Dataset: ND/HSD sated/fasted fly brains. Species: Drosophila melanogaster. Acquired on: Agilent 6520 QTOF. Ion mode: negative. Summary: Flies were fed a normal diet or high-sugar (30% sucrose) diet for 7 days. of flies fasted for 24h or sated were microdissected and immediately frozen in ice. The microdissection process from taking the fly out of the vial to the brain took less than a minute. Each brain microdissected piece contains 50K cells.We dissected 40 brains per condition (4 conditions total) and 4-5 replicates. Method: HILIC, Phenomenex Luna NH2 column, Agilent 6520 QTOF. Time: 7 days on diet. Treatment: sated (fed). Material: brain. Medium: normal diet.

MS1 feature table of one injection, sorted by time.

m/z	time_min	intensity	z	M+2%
190.899	16.53	7.6e2	-	-
211.061	16.53	7.0e2	-	-
192.903	16.55	2.0e3	-	-
236.864	16.56	1.5e3	-	-
288.907	16.56	9.1e2	-	-
188.903	16.58	1.7e3	-	-
176.929	16.58	7.4e2	-	-
196.905	16.63	1.0e3	-	-
274.882	16.65	7.8e2	-	-
248.971	16.68	1.5e3	-	-
132.030	16.68	1.2e3	-	-
235.183	16.71	6.5e2	-	-
308.837	16.78	6.7e2	-	-
214.913	16.83	1.2e3	-	-
293.081	16.85	2.0e3	-	-
248.971	16.88	1.3e3	-	-
128.036	16.90	1.3e3	-	-
122.975	16.90	7.6e2	-	-
60.994	16.90	7.6e2	-	-
176.982	16.91	9.2e2	-	-
212.911	16.91	8.7e2	-	-
176.045	16.91	8.4e2	-	-
182.058	16.91	8.2e2	-	-
255.034	16.93	8.2e2	-	-
247.044	16.93	6.7e2	-	-
156.945	16.95	1.7e3	-	-
173.103	16.95	1.4e3	-	-
94.981	16.95	8.4e2	-	-
983.992	16.95	7.6e2	-	-
806.983	16.96	1.6e3	-	-
150.941	16.96	1.1e3	-	-
168.041	16.96	9.3e2	-	-
1030.014	16.96	7.2e2	-	-
270.932	16.96	6.9e2	-	-
156.986	16.98	6.7e2	-	-
208.069	17.00	6.9e2	-	-
154.063	17.00	6.7e2	-	-
150.937	17.05	1.3e3	-	-
190.900	17.05	6.8e2	-	-
249.022	17.06	7.8e2	-	-
248.975	17.08	1.4e3	-	-
312.062	17.08	1.4e3	-	-
270.880	17.10	1.5e3	-	-
236.859	17.10	8.8e2	-	-
192.902	17.11	1.7e3	-	-
156.944	17.11	1.6e3	-	-
214.916	17.11	1.4e3	-	-
176.979	17.11	7.2e2	-	-
257.925	17.11	6.5e2	-	-
140.937	17.13	9.1e2	-	-
247.044	17.13	8.7e2	-	-
152.932	17.15	7.0e2	-	-
283.263	17.18	7.2e2	-	-
236.863	17.21	1.1e3	-	-
188.901	17.23	1.1e3	-	-
274.881	17.25	1.1e3	-	-
325.019	17.26	7.2e2	-	-
214.913	17.28	1.2e3	-	-
188.906	17.28	8.9e2	-	-
235.184	17.31	6.5e2	-	-
140.012	17.33	2.1e3	-	-
78.960	17.33	6.6e2	-	-
192.904	17.34	1.7e3	-	-
1041.042	17.34	1.7e3	-	-
691.974	17.34	1.2e3	-	-
1030.017	17.34	9.8e2	-	-
188.902	17.34	8.1e2	-	-
807.992	17.34	7.0e2	-	-
311.901	17.36	8.0e2	-	-
212.910	17.44	9.6e2	-	-
171.138	17.44	9.0e2	-	-
134.971	17.44	7.4e2	-	-
173.102	17.46	1.3e3	-	-
247.043	17.46	9.5e2	-	-
176.982	17.46	7.7e2	-	-
983.996	17.46	6.5e2	-	-
176.044	17.48	6.9e2	-	-
270.882	17.49	1.5e3	-	-
371.870	17.51	7.1e2	-	-
196.905	17.53	1.2e3	-	-
176.929	17.54	7.3e2	-	-
350.047	17.54	6.5e2	-	-
137.937	17.56	7.6e2	-	-
192.902	17.58	1.5e3	-	-
204.914	17.59	6.6e2	-	-
287.910	17.63	1.4e3	-	-
442.861	17.63	7.9e2	-	-
156.946	17.64	2.1e3	-	-
188.904	17.66	1.0e3	-	-
176.046	17.68	7.7e2	-	-
312.897	17.73	8.4e2	-	-
249.031	17.73	6.6e2	-	-
248.869	17.74	6.5e2	-	-
395.864	17.74	6.5e2	-	-
194.939	17.76	1.5e3	-	-
171.006	17.76	8.0e2	-	-
141.017	17.76	7.4e2	-	-
155.947	17.78	2.2e3	-	-
248.972	17.78	1.6e3	-	-
152.932	17.78	8.8e2	-	-
